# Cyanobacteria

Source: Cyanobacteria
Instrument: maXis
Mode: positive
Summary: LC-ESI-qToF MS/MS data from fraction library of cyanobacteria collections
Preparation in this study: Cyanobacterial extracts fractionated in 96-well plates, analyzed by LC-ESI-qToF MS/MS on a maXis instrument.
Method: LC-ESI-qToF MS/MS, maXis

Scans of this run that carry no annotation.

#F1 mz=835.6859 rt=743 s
770.859,10; 702.865,13; 566.892,17; 498.903,11; 362.932,13; 226.951,71; 176.141,8; 174.080,12; 173.078,100; 158.964,18

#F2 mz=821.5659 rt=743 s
818.503,16; 687.446,21; 686.438,41; 685.436,100; 487.774,12; 430.916,17; 226.952,20; 217.106,14; 164.144,23; 158.154,13

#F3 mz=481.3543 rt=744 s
479.547,30; 478.260,37; 441.296,100; 351.200,37; 344.827,33; 320.851,30; 268.308,48; 257.303,30; 256.298,37; 158.965,30

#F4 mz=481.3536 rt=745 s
478.305,54; 478.240,32; 442.310,47; 441.296,100; 417.260,31; 401.172,34; 365.136,34; 226.951,65; 210.120,39; 170.089,31

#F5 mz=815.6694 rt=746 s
751.529,11; 486.328,9; 456.859,12; 270.975,14; 265.964,12; 226.952,26; 151.130,24; 150.156,10; 150.127,100; 135.004,9

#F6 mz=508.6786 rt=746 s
441.296,72; 438.258,100; 316.800,44; 304.985,53; 276.782,45; 256.260,50; 218.935,54; 200.067,44; 155.073,46; 122.095,43

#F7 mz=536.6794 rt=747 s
532.859,43; 492.553,60; 489.801,47; 404.911,45; 284.297,100; 265.964,47; 226.952,63; 149.045,60; 130.014,45; 129.986,83

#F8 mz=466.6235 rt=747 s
464.777,54; 464.284,100; 464.245,36; 463.780,84; 463.299,51; 450.474,63; 422.985,37; 330.151,38; 265.967,51; 129.986,63

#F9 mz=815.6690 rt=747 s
813.468,20; 796.675,21; 608.886,27; 494.559,20; 395.007,21; 362.929,42; 226.950,32; 158.965,45; 151.129,30; 150.127,100

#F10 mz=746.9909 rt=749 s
745.446,3; 711.381,19; 710.384,23; 709.380,100; 694.351,2; 693.346,5; 226.950,4

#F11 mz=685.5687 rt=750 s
683.432,100; 634.872,5; 614.341,5; 597.384,5; 431.916,5; 417.914,5; 339.186,5; 243.948,5; 226.954,10; 158.961,5

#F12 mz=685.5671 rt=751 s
685.569,75; 683.567,100; 682.535,9; 620.549,9; 447.989,11; 383.216,9; 350.418,8; 266.013,20; 226.997,27; 158.998,11
